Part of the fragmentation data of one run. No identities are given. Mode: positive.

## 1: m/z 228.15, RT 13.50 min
105.0684	100
91.0524	94
93.0674	94
119.0834	83
55.0523	83
145.0986	76
143.0832	68
79.0521	67
105.0713	63
77.0381	62
55.0544	60
107.0853	55
131.0844	51
57.0682	51

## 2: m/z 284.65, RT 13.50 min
279.0966	100
105.0684	91
201.0435	90
107.0461	79
201.0475	69
201.0495	69
57.0692	66
279.0895	66
157.0994	66
243.1734	65
145.0986	63
211.1087	63
133.0979	60
131.0828	59

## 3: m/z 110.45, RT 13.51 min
58.0640	100
59.0717	27
62.9273	25
67.0518	13
77.0368	13
55.0533	12
80.9707	12
93.0430	10
65.0372	9
91.0524	8
67.0553	8
64.9251	7
91.0497	7
65.0394	7

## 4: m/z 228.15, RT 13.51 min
105.0684	100
93.0687	99
119.0849	86
55.0523	80
91.0524	78
79.0533	63
57.0692	61
77.0381	58
117.0668	58
133.0995	57
77.0356	56
95.0838	56
145.0986	56
129.0671	51

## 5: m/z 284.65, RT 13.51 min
105.0713	100
279.0919	85
201.0435	83
107.0839	80
109.0979	79
95.0811	74
93.0687	66
133.0963	66
57.0671	65
279.1013	63
109.1009	60
119.0834	59
164.9187	59
279.0849	57

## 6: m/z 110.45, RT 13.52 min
58.0640	100
62.9284	27
59.0718	27
80.9720	13
91.0524	13
55.0523	12
77.0369	11
67.0530	11
65.0372	10
93.0430	9
51.0209	7
79.0508	7
79.0546	6
64.9251	6

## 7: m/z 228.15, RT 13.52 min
79.0521	100
93.0687	98
55.0533	89
91.0538	89
105.0670	83
105.0713	83
119.0834	82
77.0369	81
55.0513	78
91.0511	77
129.0671	76
107.0839	66
131.0828	63
95.0825	62

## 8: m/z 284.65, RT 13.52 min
201.0416	100
279.0943	91
201.0495	90
105.0656	85
201.0455	82
131.0828	79
119.0804	72
159.1170	68
109.0980	67
119.0834	65
155.0843	63
55.0544	57
107.0839	57
81.0693	54

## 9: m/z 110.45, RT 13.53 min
58.0640	100
62.9273	24
59.0718	24
91.0524	12
55.0533	11
77.0369	11
80.9733	11
80.9707	9
67.0530	9
93.0430	8
65.0349	7
79.0521	7
51.0219	6
64.9251	6

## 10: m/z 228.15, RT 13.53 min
93.0687	100
105.0670	93
119.0834	88
91.0524	84
55.0523	74
81.0680	74
91.0551	64
105.0713	61
77.0369	57
121.0987	55
131.0828	54
79.0546	47
169.1003	47
107.0824	43

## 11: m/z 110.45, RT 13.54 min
58.0641	100
62.9274	32
59.0707	29
77.0369	13
79.0521	13
55.0523	12
91.0525	11
65.0372	10
80.9721	9
67.0530	9
93.0431	9
79.0546	8
64.9263	8
51.0210	6

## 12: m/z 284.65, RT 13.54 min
201.0437	100
119.0835	82
279.0944	77
201.0397	68
145.1004	68
279.1742	67
57.0682	65
159.1136	63
279.0874	63
107.0825	60
157.0978	59
105.0656	57
133.0980	57
121.0987	55

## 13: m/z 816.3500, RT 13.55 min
787.4644	100
787.4407	72
787.4486	64
787.4565	62
659.3304	59
788.4692	53
787.4801	49
643.3233	44
669.3748	44
789.4589	41
788.4613	40
641.3096	39
667.3641	38
788.4456	37

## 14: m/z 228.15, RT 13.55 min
93.0674	100
91.0511	95
77.0369	88
105.0670	87
119.0820	84
55.0523	75
131.0829	64
145.0987	54
157.0995	51
143.0850	50
107.0491	49
79.0521	47
117.0684	47
133.1012	47

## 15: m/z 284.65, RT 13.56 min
105.0656	100
119.0835	76
201.0456	75
279.0898	73
135.0796	71
201.0417	63
121.1003	63
95.0826	59
145.1004	59
145.1021	59
279.0968	57
81.0668	56
155.0826	55
107.0825	55

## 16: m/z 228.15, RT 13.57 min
131.0829	100
93.0674	100
55.0523	97
91.0538	96
105.0699	88
119.0835	87
105.0670	81
91.0565	61
107.0810	60
93.0715	60
129.0672	59
133.0980	59
77.0381	58
131.0797	55

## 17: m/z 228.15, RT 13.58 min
131.0829	100
91.0538	99
91.0511	97
105.0685	77
93.0674	77
77.0369	63
55.0534	60
133.0980	54
119.0835	53
79.0509	46
107.0854	46
95.0825	44
121.0632	43
95.0853	42

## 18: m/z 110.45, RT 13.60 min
58.0640	100
59.0707	23
62.9273	23
55.0533	13
77.0369	12
67.0541	11
67.0518	11
80.9720	11
65.0372	9
91.0537	8
64.9263	8
93.0430	8
51.0219	6
79.0521	6

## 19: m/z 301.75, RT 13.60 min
131.0844	100
91.0524	15
132.0860	11
129.0687	7
250.0980	7
296.1410	7
116.0574	6
129.0719	6
296.1338	6
296.1458	6
160.1120	6
220.1662	5
116.0620	5
250.1069	5

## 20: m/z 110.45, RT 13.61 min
58.0640	100
62.9273	30
59.0718	26
55.0533	13
77.0369	13
80.9707	11
67.0530	10
91.0524	9
65.0383	9
93.0430	9
79.0533	7
65.0360	7
51.0219	6
64.9274	6

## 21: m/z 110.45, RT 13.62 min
58.0640	100
62.9273	29
59.0707	25
77.0369	16
80.9720	12
55.0523	11
93.0416	10
91.0524	9
67.0530	9
65.0372	9
55.0544	8
79.0521	8
64.9251	7
51.0219	7

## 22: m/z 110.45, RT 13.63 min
58.0641	100
59.0718	32
62.9285	26
77.0381	11
65.0372	10
77.0357	10
55.0534	10
80.9708	9
91.0524	8
67.0530	7
93.0417	7
79.0534	7
93.0444	7
91.0551	6

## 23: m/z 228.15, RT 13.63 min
131.0845	100
91.0524	44
116.0605	13
129.0687	12
132.0861	9
93.0688	7
79.0521	6
105.0670	5
115.0555	5
55.0523	5
77.0369	5
119.0835	5
115.0495	5
115.0525	5

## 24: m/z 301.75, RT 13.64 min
131.0845	100
91.0538	13
91.0511	12
132.0861	10
250.1003	7
129.0687	6
132.0909	6
250.0936	5
296.1387	5
220.1684	4
73.0617	4
116.0590	4
160.1120	4
252.0979	3

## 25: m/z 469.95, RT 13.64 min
435.2033	100
435.1974	81
164.9187	76
443.2822	75
457.2344	74
467.2667	74
445.2766	72
447.2635	72
465.2419	69
461.2505	68
459.2418	67
465.2903	67
467.2849	66
467.2940	66

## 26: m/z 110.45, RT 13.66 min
58.0640	100
62.9284	26
59.0717	23
91.0524	14
80.9707	13
55.0533	12
65.0371	11
77.0368	10
93.0443	9
67.0529	9
80.9732	8
79.0508	7
51.0219	6
64.9262	6

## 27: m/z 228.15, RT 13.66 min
131.0844	100
91.0524	42
129.0686	13
116.0604	11
132.0876	8
105.0684	6
115.0524	6
79.0508	6
93.0673	5
55.0523	5
119.0864	5
77.0368	5
57.0692	4
119.0818	4

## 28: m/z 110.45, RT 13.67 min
58.0640	100
62.9273	25
59.0717	21
80.9720	13
77.0368	12
67.0518	11
91.0524	11
55.0533	10
77.0344	8
79.0533	8
93.0416	8
65.0360	8
64.9262	6
51.0219	6

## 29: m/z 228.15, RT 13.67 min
131.0827	100
91.0524	46
129.0670	14
116.0604	13
132.0876	9
105.0655	6
115.0509	6
93.0687	6
55.0533	6
105.0684	6
79.0520	6
92.0557	5
119.0849	5
103.0507	5

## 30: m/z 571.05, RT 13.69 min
511.3340	100
512.3472	40
533.3065	35
527.3259	35
515.3002	33
555.2978	33
525.3034	32
543.2302	29
557.2977	28
529.2877	27
164.9204	25
569.2584	24
513.3644	24
515.2491	24

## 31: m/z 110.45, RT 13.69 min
58.0640	100
62.9273	28
59.0717	26
77.0381	14
80.9720	14
55.0523	13
67.0530	11
91.0510	11
91.0537	11
79.0520	10
65.0360	9
93.0416	8
64.9251	7
51.0219	7

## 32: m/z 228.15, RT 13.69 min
131.0844	100
91.0524	47
129.0670	17
105.0669	13
93.0673	11
116.0589	11
116.0619	11
115.0524	9
132.0876	9
133.0995	8
119.0834	8
79.0533	8
77.0381	7
77.0356	7

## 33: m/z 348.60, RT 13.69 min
334.2298	100
98.9832	97
337.1053	88
334.2427	86
123.0794	77
159.1152	69
335.2366	69
334.2221	63
203.0488	63
337.0949	63
343.2233	62
220.0870	61
337.1104	60
105.0669	59

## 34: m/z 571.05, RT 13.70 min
511.3404	100
512.3472	51
527.3291	37
533.3162	34
164.9186	33
517.2618	32
541.3047	32
561.3115	29
513.3422	28
517.3097	27
523.2848	27
523.2430	27
529.3038	27
561.2849	27

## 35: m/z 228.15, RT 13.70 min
131.0844	100
91.0524	65
129.0671	22
119.0834	21
55.0523	21
105.0684	19
116.0575	18
93.0674	17
81.0668	15
79.0533	14
133.0963	14
67.0530	13
77.0369	12
107.0868	11

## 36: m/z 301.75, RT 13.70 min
131.0844	100
91.0551	14
91.0524	13
132.0860	12
129.0687	10
296.1435	6
220.1683	6
220.1725	6
116.0590	6
220.1642	6
250.0958	6
250.1025	5
73.0641	5
116.0620	5

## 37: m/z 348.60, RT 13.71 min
98.9833	100
334.2326	97
334.2274	89
133.0996	77
210.1065	71
334.2429	67
164.9187	66
339.2352	64
343.2209	64
109.0980	63
159.1152	62
220.0829	60
327.0776	58
107.0839	58

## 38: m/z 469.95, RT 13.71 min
467.2818	100
467.2757	90
461.2625	79
164.9169	74
465.2599	71
467.2606	71
467.2666	69
449.2666	69
443.2378	65
449.2339	63
443.2437	63
459.2327	63
443.2792	63
455.2343	63

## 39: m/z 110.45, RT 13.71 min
58.0641	100
62.9273	33
59.0718	27
55.0523	13
77.0369	13
80.9733	11
65.0372	10
93.0430	9
91.0511	9
79.0521	9
67.0541	8
64.9251	7
51.0219	5
66.0315	5

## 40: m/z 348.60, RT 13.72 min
334.2352	100
98.9819	97
98.9791	90
81.0680	74
327.0750	73
133.1012	70
98.9860	66
203.0589	66
220.0871	63
339.1964	62
220.0829	61
123.1137	58
341.2083	58
164.9205	58

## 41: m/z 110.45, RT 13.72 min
58.0641	100
62.9273	27
59.0718	24
67.0530	10
80.9708	10
65.0360	10
55.0523	9
77.0356	9
79.0533	8
79.0508	8
91.0524	8
64.9251	7
93.0430	7
77.0393	7

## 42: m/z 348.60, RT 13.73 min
98.9819	100
220.0830	73
98.9847	72
145.0986	71
164.9187	70
327.0827	64
109.1009	60
327.0750	56
171.1143	54
341.2109	50
164.9277	49
210.1065	46
98.9791	45
334.2378	44

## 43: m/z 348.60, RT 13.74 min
183.1123	100
334.2326	92
133.1012	83
220.0809	82
121.0987	81
327.0750	80
164.9205	79
220.0871	74
203.0510	74
107.0854	73
123.0795	72
335.2368	65
341.2083	64
334.2403	63

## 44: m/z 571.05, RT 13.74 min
561.2952	100
561.2819	38
562.3067	37
511.3312	36
511.3439	32
511.3249	31
529.2654	30
539.2592	29
529.2848	29
517.3165	29
561.3251	28
527.3037	28
164.9169	27
529.2557	27

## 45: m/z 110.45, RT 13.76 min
58.0640	100
62.9284	25
59.0718	24
80.9720	13
55.0523	10
77.0369	10
65.0372	9
79.0533	8
67.0530	8
93.0416	7
93.0444	7
64.9251	7
79.0508	6
91.0524	6

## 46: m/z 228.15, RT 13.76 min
91.0524	100
105.0699	100
119.0834	93
93.0674	84
119.0865	83
55.0533	74
79.0533	72
131.0828	69
77.0381	57
121.0987	55
77.0344	50
131.0876	48
128.0595	47
81.0693	46

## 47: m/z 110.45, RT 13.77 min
58.0640	100
62.9284	27
59.0717	26
77.0368	10
80.9720	8
55.0533	8
67.0530	8
65.0360	7
93.0430	7
93.0457	6
93.0403	6
64.9251	6
91.0524	5
79.0521	5

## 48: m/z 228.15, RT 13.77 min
119.0834	100
105.0684	99
93.0701	84
93.0674	77
91.0524	77
77.0381	65
55.0533	63
95.0852	61
131.0844	55
133.0979	55
79.0521	52
131.0812	51
145.1036	49
81.0693	49

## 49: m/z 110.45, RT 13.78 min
58.0640	100
62.9284	26
59.0707	24
67.0530	14
55.0533	12
80.9732	11
77.0381	10
65.0360	10
93.0430	9
80.9707	9
91.0524	9
65.0383	8
79.0508	7
64.9262	7

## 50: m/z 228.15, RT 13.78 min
105.0670	100
91.0524	85
119.0834	84
93.0687	84
55.0523	81
55.0544	65
77.0356	63
93.0660	63
67.0530	61
176.1418	58
79.0521	57
93.0714	53
79.0546	53
57.0692	52

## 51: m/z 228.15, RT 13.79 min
176.1398	100
91.0537	95
119.0833	88
93.0673	81
105.0669	75
55.0533	65
77.0356	63
176.1473	62
131.0843	57
107.0838	55
79.0520	55
77.0393	54
79.0545	52
57.0681	51

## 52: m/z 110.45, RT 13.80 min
58.0640	100
62.9273	32
59.0717	30
80.9732	15
77.0380	13
67.0518	12
55.0523	12
93.0443	11
91.0510	10
65.0371	10
55.0543	10
80.9694	8
79.0520	8
64.9262	7

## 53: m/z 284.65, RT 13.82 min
252.1134	100
176.1436	71
254.1122	30
258.1359	23
253.1152	14
182.1617	13
253.1219	13
134.0925	10
134.0974	10
177.1474	7
177.1437	7
146.0946	7
260.1313	6
73.0641	5

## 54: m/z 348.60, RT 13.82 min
158.9753	100
98.9832	61
160.9710	59
98.9860	53
98.9804	52
69.0704	43
327.0775	42
69.0669	39
342.0748	39
131.0828	38
160.9657	36
339.2118	34
109.0994	34
164.9168	34

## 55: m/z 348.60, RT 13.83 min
158.9736	100
160.9728	83
69.0692	68
69.0669	64
69.0715	46
342.0774	44
342.0722	43
98.9804	42
333.2041	41
95.0825	35
98.9776	32
160.9782	31
98.9832	30
344.0665	29

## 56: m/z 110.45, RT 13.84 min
58.0640	100
62.9273	29
59.0717	27
67.0529	15
55.0523	13
65.0360	12
77.0368	12
80.9732	12
80.9707	10
79.0520	9
93.0429	9
64.9251	8
91.0524	8
93.0457	8

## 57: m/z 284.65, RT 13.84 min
252.1133	100
176.1417	55
254.1121	23
258.1336	17
253.1151	10
182.1617	10
253.1195	9
134.0925	9
182.1655	8
134.0957	8
177.1455	5
260.1312	5
146.0945	4
255.1134	4

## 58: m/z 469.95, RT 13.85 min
164.9204	100
445.2791	89
127.0749	84
443.2700	77
439.2360	67
449.2693	64
467.2845	63
451.2203	61
447.2363	60
455.2610	59
453.2623	58
127.0717	57
467.2693	57
465.2475	56

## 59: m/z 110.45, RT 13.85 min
58.0640	100
59.0717	29
62.9273	27
77.0368	16
80.9720	12
55.0533	12
65.0371	12
67.0518	11
93.0429	9
79.0533	9
91.0550	8
51.0229	8
64.9251	7
79.0495	5

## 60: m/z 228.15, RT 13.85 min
176.1417	100
134.0925	25
134.0957	25
209.1510	13
119.0833	13
160.1101	12
133.0881	12
146.0945	11
177.1455	10
91.0524	10
133.0849	9
93.0687	9
105.0684	9
158.0933	8

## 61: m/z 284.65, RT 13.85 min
252.1155	100
176.1417	69
254.1121	29
258.1336	21
182.1617	14
253.1195	11
134.0957	9
177.1436	7
260.1289	6
177.1492	6
260.1335	5
73.0628	4
160.1101	4
255.1156	4

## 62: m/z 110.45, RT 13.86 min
58.0640	100
59.0717	32
62.9273	30
55.0533	13
77.0368	12
79.0520	12
67.0518	11
64.9251	11
93.0430	10
80.9720	10
65.0371	10
91.0524	8
93.0470	7
103.9533	5

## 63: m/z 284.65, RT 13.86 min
252.1155	100
176.1417	63
254.1099	25
258.1336	18
182.1617	13
253.1151	11
134.0957	10
134.0925	8
253.1218	7
177.1455	6
260.1312	4
160.1101	4
73.0640	4
146.0928	4

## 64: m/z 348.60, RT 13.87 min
158.9753	100
160.9710	63
69.0692	61
69.0669	59
98.9818	56
342.0695	54
342.0747	46
160.9674	43
342.0825	40
158.9664	37
334.2349	37
344.0768	36
95.0838	35
337.2419	34

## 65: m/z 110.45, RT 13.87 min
58.0640	100
62.9273	29
59.0706	23
77.0356	11
79.0520	11
67.0529	10
77.0393	10
80.9732	9
80.9707	9
55.0533	9
65.0371	9
93.0430	8
64.9251	8
55.0554	8

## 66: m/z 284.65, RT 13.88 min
252.1155	100
176.1436	60
254.1121	25
258.1358	18
182.1617	12
253.1195	11
134.0957	10
177.1455	7
260.1358	5
260.1312	4
146.0945	4
160.1083	4
73.0628	4
133.0898	3

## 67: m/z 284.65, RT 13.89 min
252.1156	100
176.1418	65
254.1100	29
258.1359	20
253.1174	13
182.1617	11
134.0941	10
177.1455	7
260.1336	6
146.0928	5
160.1102	4
133.0866	4
73.0640	4
73.0617	4

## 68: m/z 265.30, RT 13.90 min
182.1636	100
258.1337	90
258.1382	77
258.1269	47
260.1313	28
140.1148	25
121.0986	23
255.1135	22
260.1223	18
109.0979	17
105.0684	16
259.1338	15
57.0682	14
67.0530	14

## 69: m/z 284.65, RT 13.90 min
252.1156	100
176.1418	64
254.1122	24
258.1337	17
253.1174	12
182.1598	11
134.0941	9
177.1455	7
260.1336	5
260.1290	5
146.0963	4
182.1693	4
146.0928	4
160.1084	4

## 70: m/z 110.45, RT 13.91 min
58.0640	100
62.9284	28
59.0728	23
59.0707	21
55.0523	12
67.0530	11
80.9720	10
77.0368	9
65.0372	9
79.0533	8
93.0430	8
91.0537	7
79.0558	6
64.9263	5

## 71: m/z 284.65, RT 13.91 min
252.1134	100
176.1418	66
254.1100	27
258.1337	23
253.1197	12
182.1637	12
134.0958	12
253.1152	10
253.1241	7
177.1456	6
260.1359	6
160.1084	5
73.0629	5
73.0653	5

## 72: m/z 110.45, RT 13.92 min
58.0640	100
59.0718	37
62.9284	29
55.0533	14
67.0518	14
77.0381	14
80.9707	11
93.0430	9
91.0524	9
65.0383	9
79.0521	8
64.9240	7
64.9263	7
51.0209	5

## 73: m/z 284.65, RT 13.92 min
252.1156	100
176.1418	66
254.1123	25
258.1314	17
182.1599	13
253.1197	13
253.1152	13
258.1405	12
134.0958	11
146.0946	9
177.1456	7
177.1418	7
260.1313	6
134.0991	6

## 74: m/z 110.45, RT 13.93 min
58.0640	100
59.0717	27
62.9273	23
59.0696	19
80.9720	12
77.0368	11
55.0523	11
64.9251	10
67.0530	9
91.0524	8
93.0416	8
79.0521	8
65.0371	7
93.0457	7

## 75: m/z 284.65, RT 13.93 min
252.1156	100
176.1418	60
254.1100	27
258.1359	16
182.1599	13
253.1196	13
134.0974	9
177.1437	9
253.1107	8
258.1450	7
260.1268	7
260.1358	6
160.1084	5
133.0882	5

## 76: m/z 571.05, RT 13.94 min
567.2841	100
567.3109	67
525.3164	56
529.2943	54
529.3040	49
164.9205	49
529.3330	47
164.9168	46
567.3175	45
511.3310	45
517.3162	44
527.3260	43
555.3079	42
511.3437	41

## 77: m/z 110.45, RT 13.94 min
58.0640	100
59.0717	32
62.9284	30
55.0533	12
80.9707	11
93.0430	11
67.0530	9
80.9733	8
77.0356	8
77.0381	8
79.0533	8
91.0524	7
64.9251	7
55.0512	7

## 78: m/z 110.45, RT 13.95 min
58.0640	100
62.9273	29
59.0717	24
67.0518	13
80.9720	11
77.0368	11
65.0372	10
93.0443	10
55.0523	9
93.0416	8
79.0508	8
91.0524	8
64.9251	8
79.0533	7

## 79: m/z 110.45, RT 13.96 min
58.0640	100
62.9273	26
59.0707	21
77.0368	9
80.9733	9
65.0372	8
93.0430	8
67.0530	8
64.9263	8
79.0521	8
55.0533	7
55.0513	7
91.0537	6
91.0497	5

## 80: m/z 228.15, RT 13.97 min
93.0674	100
105.0684	96
55.0533	95
77.0368	85
79.0521	81
91.0537	80
176.1418	70
119.0819	67
55.0513	67
105.0655	64
145.0969	61
119.0849	60
91.0497	58
117.0668	58

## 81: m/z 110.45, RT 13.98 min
58.0640	100
62.9273	32
59.0717	25
77.0381	11
55.0533	11
65.0372	10
93.0443	9
80.9733	8
67.0530	8
91.0537	8
79.0533	7
67.0507	7
64.9251	7
79.0508	6

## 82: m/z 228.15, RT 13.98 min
91.0537	100
93.0674	77
55.0533	68
93.0701	68
95.0839	63
77.0356	60
119.0834	60
105.0684	59
55.0513	59
176.1418	59
119.0803	54
143.0832	54
133.0995	53
131.0828	51

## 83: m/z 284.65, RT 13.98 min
252.1156	100
252.1111	89
176.1436	84
176.1399	68
254.1100	58
254.1167	49
134.0942	43
252.1223	42
258.1337	33
176.1492	31
119.0834	30
182.1599	29
253.1152	28
279.0919	26

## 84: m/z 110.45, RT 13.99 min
58.0640	100
62.9273	29
59.0717	24
67.0530	13
77.0368	12
80.9720	11
55.0533	11
65.0383	9
91.0537	9
91.0511	9
93.0403	9
65.0360	7
79.0521	7
62.9318	7

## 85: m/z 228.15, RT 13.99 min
105.0670	100
93.0674	93
55.0533	91
93.0701	85
119.0834	79
79.0521	78
95.0839	75
91.0537	69
77.0368	65
145.0969	63
81.0680	60
57.0682	58
133.0979	57
119.0865	54

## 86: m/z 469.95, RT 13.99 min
454.3301	100
467.2787	71
164.9169	49
448.2614	45
443.2466	40
441.2598	37
443.2259	36
439.2480	35
449.2725	32
459.1784	31
455.2672	30
127.0749	30
468.2806	30

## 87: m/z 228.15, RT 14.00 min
93.0674	100
91.0537	83
93.0701	81
119.0834	80
91.0564	74
81.0680	72
77.0381	66
55.0523	65
133.0995	64
145.1003	64
77.0356	63
105.0670	63
79.0521	61
105.0698	60

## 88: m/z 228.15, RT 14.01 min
93.0674	100
105.0684	92
119.0819	75
91.0524	75
55.0533	75
57.0682	71
119.0849	68
91.0551	67
77.0356	61
117.0683	60
95.0838	56
131.0844	56
77.0381	56
79.0521	54

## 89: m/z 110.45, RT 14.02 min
58.0641	100
62.9285	27
59.0718	25
67.0530	13
55.0534	12
77.0369	12
80.9708	10
80.9733	9
79.0534	9
65.0372	8
79.0509	8
93.0444	7
93.0417	7
91.0511	6

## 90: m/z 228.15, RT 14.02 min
93.0674	100
105.0685	75
55.0513	73
91.0524	69
77.0369	68
55.0534	66
119.0819	61
79.0509	57
151.0377	50
57.0682	50
155.0843	46
107.0810	45
95.0825	43
131.0845	42

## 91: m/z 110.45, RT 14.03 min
58.0641	100
59.0718	29
62.9273	26
65.0372	14
80.9720	13
77.0369	13
55.0523	12
67.0519	11
93.0430	10
79.0521	9
91.0524	8
64.9252	7
51.0219	4
69.0436	4

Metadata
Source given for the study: Water
Preparation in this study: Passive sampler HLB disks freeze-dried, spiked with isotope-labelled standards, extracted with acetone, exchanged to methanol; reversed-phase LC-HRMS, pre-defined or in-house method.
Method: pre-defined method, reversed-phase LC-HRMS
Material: river water passive sampler extract
Repository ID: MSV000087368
